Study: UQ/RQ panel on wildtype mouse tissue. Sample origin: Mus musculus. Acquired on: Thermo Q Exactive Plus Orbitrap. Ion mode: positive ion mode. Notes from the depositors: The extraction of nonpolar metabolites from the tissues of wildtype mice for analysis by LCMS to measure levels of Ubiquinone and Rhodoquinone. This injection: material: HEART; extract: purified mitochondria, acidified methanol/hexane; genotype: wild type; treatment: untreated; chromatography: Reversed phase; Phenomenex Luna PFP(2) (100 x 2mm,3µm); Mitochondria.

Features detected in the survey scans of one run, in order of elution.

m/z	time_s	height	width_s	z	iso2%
776.663	273	2.6e4	5	1	-
915.731	273	2.4e4	4	-	-
679.600	273	2.4e4	10	-	-
637.578	273	2.3e4	10	-	-
824.713	273	2.2e4	4	-	-
623.587	273	2.2e4	7	-	-
754.660	273	2.0e4	6	-	-
809.693	273	1.9e4	10	-	-
763.524	273	1.9e4	6	-	-
602.529	273	1.8e4	6	-	-
880.752	273	1.8e4	8	-	-
812.511	273	1.8e4	9	-	-
661.587	273	1.7e4	9	-	-
652.438	273	1.6e4	3	-	-
670.538	273	1.5e4	4	-	-
721.632	273	1.4e4	5	-	-
914.740	274	3.3e4	5	-	-
871.710	274	3.1e4	4	-	-
710.643	274	3.0e4	2	-	-
657.546	274	3.0e4	2	-	-
741.600	274	2.9e4	9	-	-
870.710	274	2.9e4	6	-	-
857.668	274	2.8e4	15	-	-
765.678	274	2.6e4	7	-	-
663.580	274	2.4e4	5	-	-
636.562	274	2.4e4	4	-	-
834.730	274	2.4e4	4	-	-
640.590	274	2.4e4	9	1	-
996.803	274	2.3e4	5	1	52
606.552	274	2.3e4	17	-	-
695.640	274	2.1e4	5	-	-
825.689	274	2.0e4	4	-	-
827.669	274	1.9e4	5	-	-
724.522	274	1.9e4	5	-	-
845.652	274	1.9e4	6	-	-
840.703	274	1.9e4	6	-	-
667.616	274	1.9e4	12	-	-
839.668	274	1.7e4	7	-	-
677.600	274	1.7e4	7	-	-
903.705	274	1.7e4	8	-	-
857.680	274	2.8e4	17	-	-
734.544	274	2.2e4	4	-	-
669.539	274	2.0e4	9	-	-
674.596	274	2.0e4	6	1	-
660.492	274	1.9e4	5	-	-
779.681	274	1.5e4	9	-	-
796.525	275	3.0e4	6	-	-
704.517	275	2.1e4	15	-	-
668.518	275	3.1e4	4	-	-
732.639	275	2.4e4	6	1	-
646.516	275	1.5e4	4	-	-
892.748	276	1.9e4	7	-	-
811.680	276	1.8e4	8	-	-
669.033	276	1.7e4	6	-	-
908.752	277	3.1e4	5	1	-
785.583	277	3.0e4	3	-	-
664.602	277	2.4e4	3	1	-
790.678	277	2.2e4	6	-	-
978.788	277	2.1e4	7	-	-
934.761	277	2.0e4	6	-	-
838.625	277	1.9e4	5	-	-
796.669	277	1.7e4	3	-	-
926.792	277	2.4e4	5	-	-
732.522	277	2.4e4	6	-	-
771.641	277	2.4e4	9	-	-
669.417	277	2.1e4	6	-	-
702.530	277	2.1e4	4	-	-
817.622	277	2.1e4	7	-	-
691.518	277	1.5e4	4	-	-
661.498	278	3.2e4	11	-	-
650.617	278	2.8e4	7	-	-
734.642	278	1.8e4	5	-	-
752.661	279	3.0e4	4	-	-
652.618	279	2.0e4	4	-	-
855.688	279	1.5e4	2	-	-
666.636	279	2.9e4	4	1	-
607.571	279	2.5e4	17	-	-
678.618	279	2.4e4	10	-	-
861.478	279	2.3e4	6	-	-
898.753	279	2.2e4	10	-	-
927.770	279	2.0e4	7	-	-
754.649	279	2.0e4	6	-	-
879.591	279	1.9e4	4	-	-
726.586	280	2.0e4	10	-	-
899.723	280	1.6e4	12	-	-
754.636	280	1.4e4	5	-	-
671.584	280	3.2e4	12	-	-
868.744	280	3.2e4	7	-	-
880.764	280	2.9e4	3	1	-
848.744	280	2.5e4	3	-	-
837.730	280	2.3e4	4	-	-
973.772	280	1.9e4	2	-	-
643.516	280	1.9e4	4	-	-
824.711	280	1.7e4	2	-	-
694.019	280	1.4e4	4	-	-
818.468	281	3.2e4	26	-	-
919.711	281	3.1e4	9	-	-
883.705	281	2.2e4	15	-	-
744.589	281	2.2e4	12	-	-
856.675	281	2.0e4	18	-	-
